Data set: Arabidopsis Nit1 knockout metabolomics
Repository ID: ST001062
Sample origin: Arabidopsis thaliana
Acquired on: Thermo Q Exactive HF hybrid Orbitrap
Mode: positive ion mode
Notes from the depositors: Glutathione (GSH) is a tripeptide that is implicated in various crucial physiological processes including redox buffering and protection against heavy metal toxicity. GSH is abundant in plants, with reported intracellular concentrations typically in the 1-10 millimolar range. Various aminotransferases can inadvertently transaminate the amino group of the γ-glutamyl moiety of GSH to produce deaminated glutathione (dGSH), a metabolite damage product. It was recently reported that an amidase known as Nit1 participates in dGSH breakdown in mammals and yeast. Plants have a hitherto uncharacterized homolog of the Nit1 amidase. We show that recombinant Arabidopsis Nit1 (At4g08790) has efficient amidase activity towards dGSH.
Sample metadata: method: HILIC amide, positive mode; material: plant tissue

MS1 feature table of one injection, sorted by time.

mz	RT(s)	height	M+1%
240.2073	492	9.8e5	-
343.1979	492	9.4e5	-
100.0758	492	7.2e6	-
247.1291	493	3.6e6	11
116.0707	493	8.0e6	6
135.0846	493	6.4e6	12
261.1084	493	2.1e6	-
510.2199	493	1.9e6	24
71.0493	493	1.2e6	-
432.2458	493	1.1e6	22
228.1709	493	9.7e5	-
502.2625	493	3.5e6	23
527.1670	493	1.5e6	-
346.0551	494	1.8e6	10
118.0864	495	3.3e6	-
331.1503	496	7.2e6	17
64.0190	496	5.9e6	-
64.0201	496	3.8e6	-
161.0922	496	3.8e6	-
245.1610	496	3.6e6	10
73.0289	496	1.7e6	-
344.0757	496	1.2e6	-
170.1654	496	4.7e6	11
388.1353	496	3.0e6	22
258.1099	496	2.3e6	-
488.2103	496	1.5e6	-
164.0920	496	1.5e6	-
257.1326	496	1.2e6	-
196.0643	496	1.1e6	-
345.0797	496	1.1e6	-
100.0758	497	7.5e6	-
289.1220	497	1.9e6	-
176.1051	497	3.2e6	-
70.0652	497	2.3e6	-
139.0867	497	1.7e6	-
349.2087	497	1.1e6	-
398.1298	497	1.0e6	-
206.1025	497	8.5e6	12
152.0568	497	5.8e6	8
312.1305	497	4.3e6	12
125.0711	497	1.5e6	-
146.1653	497	1.5e6	-
421.1932	497	1.0e6	-
247.0927	497	9.6e5	22
97.0762	497	9.4e5	-
85.0285	498	3.3e6	-
251.1063	498	3.2e6	-
176.0919	498	2.7e6	-
254.1136	498	1.7e6	-
517.2244	498	1.2e6	-
143.0817	498	1.2e6	-
97.0285	498	5.4e6	-
130.0500	499	2.7e6	-
361.0704	499	1.1e6	-
289.0921	499	7.9e6	15
263.0876	499	6.4e6	-
342.1398	499	4.0e6	19
400.1453	499	4.0e6	-
259.0815	499	3.9e6	14
69.0337	499	3.7e6	-
256.1021	499	3.5e6	10
462.1821	499	3.3e6	19
222.0797	499	3.1e6	-
238.0922	499	2.6e6	-
99.0442	499	2.5e6	-
358.1347	499	2.0e6	-
239.0586	499	1.7e6	-
109.0285	499	1.7e6	-
204.0867	499	1.4e6	-
527.1586	499	1.3e6	-
115.0391	499	1.3e6	-
580.2086	499	1.2e6	15
205.0822	499	1.2e6	-
515.2602	499	1.2e6	17
271.0815	499	1.1e6	-
382.0831	499	1.1e6	-
274.0924	499	9.4e5	-
198.0974	500	5.7e6	6
116.0707	500	4.3e6	-
246.1451	500	4.0e6	10
234.0975	500	3.5e6	-
265.1219	500	3.1e6	-
307.1027	500	2.8e6	13
90.0356	500	2.6e6	-
300.1287	500	2.4e6	15
252.1081	500	2.0e6	-
90.0374	500	1.5e6	-
465.2348	500	1.0e6	-
534.2030	500	1.0e6	-
550.1768	500	1.0e6	-
264.1081	500	9.5e5	-
252.1444	500	2.5e6	-
340.1243	500	2.5e6	16
233.1211	500	2.4e6	27
726.3819	500	1.2e6	62
168.0657	500	1.1e6	-
504.1928	501	4.5e6	17
261.1084	501	2.7e6	14
143.1544	501	2.8e6	10
90.0551	501	2.1e6	-
144.0657	502	5.1e6	7
148.0792	502	3.5e6	-
429.0434	502	4.2e6	18
174.0876	502	2.4e6	-
130.0864	502	1.3e6	-
466.1196	502	1.2e6	-
616.1511	502	1.0e6	-
293.1168	503	5.8e6	-
195.0688	503	5.3e6	6
130.0500	503	5.0e6	-
230.0790	503	3.8e6	3
294.1189	503	3.7e6	14
263.1240	503	3.6e6	10
275.1352	503	3.5e6	10
90.0551	503	2.3e6	-
284.1166	503	2.0e6	-
413.0696	503	2.0e6	17
467.1775	503	1.7e6	24
388.1816	503	1.6e6	14
244.1658	503	1.4e6	-
354.0790	503	1.3e6	-
245.1247	503	1.2e6	-
379.1037	503	1.2e6	-
230.1138	503	1.2e6	-
220.0818	503	1.1e6	-
210.0799	503	1.1e6	-
265.1397	503	9.6e5	-
245.1135	503	5.8e6	14
231.1817	503	2.4e6	16
178.1076	503	2.2e6	6
390.1610	503	1.7e6	-
347.1564	503	1.5e6	-
175.0715	503	1.2e6	-
231.1710	503	9.6e5	-
332.1554	503	6.7e6	13
118.0652	503	1.8e6	-
117.0547	503	1.5e6	-
390.0856	503	1.5e6	22
100.0758	504	7.4e6	-
153.0759	504	3.7e6	-
315.1287	504	1.9e6	18
184.1084	504	1.3e6	-
370.0983	504	1.0e6	-
400.1454	504	1.5e6	18
730.1674	504	1.3e6	25
128.0707	505	2.7e6	-
192.1001	505	1.9e6	-
131.1292	505	1.2e6	-
173.0923	505	4.5e6	10
252.1444	505	3.9e6	11
84.0445	505	2.8e6	-
220.1293	505	1.8e6	-
192.0868	506	3.7e6	-
194.1541	506	1.3e6	-
88.0758	506	4.3e6	-
187.1079	506	4.2e6	17
337.1108	506	2.1e6	-
198.0892	506	1.8e6	-
353.0850	506	1.3e6	-
330.1397	506	1.1e6	-
128.1183	507	8.6e6	-
146.1420	507	7.1e6	8
180.0691	507	5.9e6	-
198.1239	507	5.7e6	-
114.1027	507	2.5e6	-
72.0809	507	2.4e6	-
286.1511	507	1.5e6	-
74.0714	507	1.2e6	-
124.9992	507	1.3e6	-
402.2480	508	5.0e6	17
280.0926	508	4.2e6	-
296.0662	508	4.3e6	-
98.9844	508	2.5e6	-
125.0004	508	5.3e6	-
184.0734	508	3.9e6	-
64.7770	508	2.2e6	-
64.7780	508	1.3e6	-
253.1223	508	1.0e6	-
393.1275	509	5.4e6	-
256.9739	509	2.7e6	-
259.2549	509	2.6e6	-
146.5865	509	2.2e6	-
102.0551	510	4.2e6	-
293.1460	510	4.0e6	-
261.1182	510	2.7e6	-
263.2539	510	2.7e6	-
253.1164	510	2.6e6	-
147.5677	510	2.5e6	-
149.2809	510	2.4e6	-
144.9208	510	2.3e6	-
185.0325	510	1.6e6	-
135.0814	510	6.9e6	-
169.0585	510	3.7e6	-
129.0660	510	2.3e6	-
149.2789	510	2.0e6	-
144.9229	510	1.7e6	-
258.0363	511	3.3e6	-
192.0504	511	1.3e6	-
344.0915	511	8.4e6	-
485.1617	511	2.2e6	-
177.0396	511	1.9e6	-
316.1872	511	1.7e6	-
356.1191	512	3.4e6	-
233.0771	512	1.3e6	-
171.0765	513	5.4e6	-
147.0863	513	3.4e6	-
147.0453	513	2.1e6	-
278.1169	513	1.6e6	-
345.0950	513	1.2e6	-
130.0559	513	4.6e6	-
117.0295	513	3.6e6	-
147.1104	513	2.2e6	-
83.0605	513	1.7e6	-
178.0590	513	1.5e6	-
258.2177	513	1.4e6	-
130.0779	513	1.1e6	-
353.1166	513	1.1e6	-
212.1759	513	4.0e6	-
323.1312	513	3.5e6	-
125.0003	513	1.7e6	-
444.1351	513	1.1e6	-
147.0711	514	5.7e6	-
130.0446	514	3.2e6	-
346.1250	514	2.0e6	-
146.5875	515	1.5e6	-
198.0891	515	6.9e6	-
266.1237	515	6.3e6	-
256.1296	515	3.9e6	-
244.1295	515	3.8e6	12
261.1083	515	1.8e6	-
280.1393	515	1.5e6	-
309.1293	515	1.5e6	-
221.1135	515	1.3e6	-
152.0918	515	1.1e6	-
245.1133	515	1.0e6	-
130.0765	515	9.7e5	-
288.1417	515	4.0e6	-
142.0977	515	2.9e6	-
286.2128	515	2.1e6	-
457.1122	515	1.8e6	-
175.1079	515	1.2e6	-
328.1257	515	1.1e6	-
294.1659	515	1.1e6	-
344.1093	515	1.1e6	-
439.1320	516	2.6e6	-
375.0988	516	1.9e6	-
293.1347	516	1.6e6	-
360.1506	516	1.3e6	-
247.0927	516	1.3e6	-
274.0938	516	1.0e6	-
249.1083	516	9.5e5	-
199.0440	516	6.5e6	-
265.1033	516	6.4e6	13
215.0179	516	4.4e6	-
309.1156	516	4.2e6	-
242.1866	516	3.2e6	-
230.1138	516	2.9e6	-
146.1653	516	2.2e6	-
175.1191	516	1.6e6	-
235.0928	516	1.6e6	-
185.0324	516	1.4e6	-
287.1352	516	1.3e6	-
132.6396	516	9.5e5	-
157.0608	517	1.7e6	-
144.0658	517	1.2e6	-
133.4837	517	1.0e6	-
74.0237	517	7.2e6	-
70.0289	517	4.6e6	-
134.9556	517	1.6e6	-
131.2050	517	1.6e6	-
265.1145	518	8.4e6	-
98.0238	518	3.7e6	-
475.1773	518	2.8e6	-
360.1401	518	1.3e6	-
499.1353	518	8.2e6	26
155.0427	518	6.5e6	-
150.0761	518	6.4e6	-
171.0167	518	3.4e6	-
250.0745	518	1.3e6	-
381.0795	518	1.2e6	-
163.0795	518	9.9e5	-
365.1056	519	2.2e6	-
268.0851	519	1.4e6	-
386.1325	519	1.1e6	-
240.0901	520	1.8e6	-
163.0713	520	1.7e6	-
385.1290	520	8.1e6	-
218.1137	520	4.1e6	-
171.0764	520	2.8e6	-
85.0285	520	2.2e6	-
280.1140	520	1.6e6	-
323.1932	520	1.6e6	-
361.1832	520	1.5e6	-
145.8848	520	1.5e6	-
150.2853	520	1.5e6	-
131.0472	520	1.5e6	-
105.0739	520	1.2e6	-
149.0576	520	5.7e6	-
133.0684	520	5.1e6	-
131.0340	520	3.3e6	-
153.0918	520	2.1e6	-
87.0633	520	1.6e6	-
279.1012	520	1.6e6	-
180.0868	521	6.6e6	-
147.5663	521	2.5e6	-
148.5565	521	2.4e6	-
150.0730	521	1.4e6	-
322.1433	521	9.7e5	-
220.0818	521	5.3e6	-
228.1710	522	4.8e6	9
172.1447	522	3.3e6	-
368.7341	522	2.6e6	50
217.1298	522	2.0e6	-
194.1542	522	1.4e6	-
201.1599	522	1.4e6	-
288.0974	522	1.3e6	-
114.1027	522	1.2e6	-
214.0592	522	8.1e6	8
116.0707	522	7.2e6	-
177.1002	522	6.5e6	6
70.0652	522	4.1e6	-
114.0551	522	2.8e6	-
160.0741	522	1.7e6	-
425.2033	522	1.5e6	-
296.1345	522	1.5e6	-
158.0927	522	1.3e6	-
293.1346	522	1.1e6	-
321.1771	523	4.8e6	-
115.0867	523	3.7e6	-
133.0972	523	2.6e6	-
373.1809	523	2.1e6	-
142.0977	523	2.1e6	-
130.0976	523	2.0e6	-
185.1649	523	1.3e6	-
280.0852	523	4.2e6	13
232.2022	523	3.8e6	-
118.0652	523	1.9e6	-
159.0696	523	1.7e6	-
247.1768	523	1.4e6	-
218.0663	523	1.2e6	-
147.1494	523	1.1e6	-
288.2032	524	2.3e6	11
159.0704	524	1.0e6	-
261.1561	524	2.1e6	-
456.1630	524	1.7e6	-
198.0972	524	1.4e6	-
164.0919	524	6.0e6	8
215.1504	524	1.1e6	-
171.1493	525	5.3e6	11
202.1665	525	3.2e6	10
189.1732	525	1.9e6	-
164.0919	526	8.0e6	6
291.1302	526	5.4e6	12
74.0965	526	2.0e6	-
90.0551	526	1.9e6	-
391.1593	526	1.8e6	-
371.1816	526	1.6e6	-
275.1716	526	1.6e6	-
315.1012	526	1.5e6	-
74.0601	526	1.5e6	-
198.0528	526	1.4e6	-
254.0192	526	1.2e6	-
250.0924	526	9.7e5	-
309.1295	526	7.6e6	10
431.1194	526	3.9e6	13
337.1609	526	3.9e6	12
301.1696	526	3.4e6	15
277.1398	526	2.5e6	16
264.1081	526	2.1e6	-
244.2022	526	2.0e6	9
238.0453	526	1.6e6	-
238.0923	526	1.2e6	-
322.1071	526	1.1e6	-
175.1191	526	1.1e6	-
291.1192	526	1.0e6	-
252.1080	527	7.3e6	12
277.1873	527	5.5e6	10
221.1134	527	5.4e6	8
88.0758	527	3.7e6	-
279.1686	527	2.6e6	24
280.1030	527	2.6e6	15
234.0975	527	2.5e6	16
114.1027	527	1.8e6	-
333.1770	527	1.3e6	-
124.0871	527	1.3e6	-
230.1866	527	1.1e6	-
246.0611	527	2.2e6	8
72.0809	527	1.7e6	-
321.1296	527	9.8e5	-
130.7166	528	3.0e6	-
615.2413	529	6.2e6	25
476.3076	529	1.5e6	-
66.0684	529	8.5e6	-
180.0314	529	1.1e6	-
132.3996	529	1.1e6	-
131.5423	529	3.7e6	-
130.7175	529	3.6e6	-
524.5352	529	2.3e6	-
524.5081	529	2.2e6	-
129.8768	529	1.1e6	-
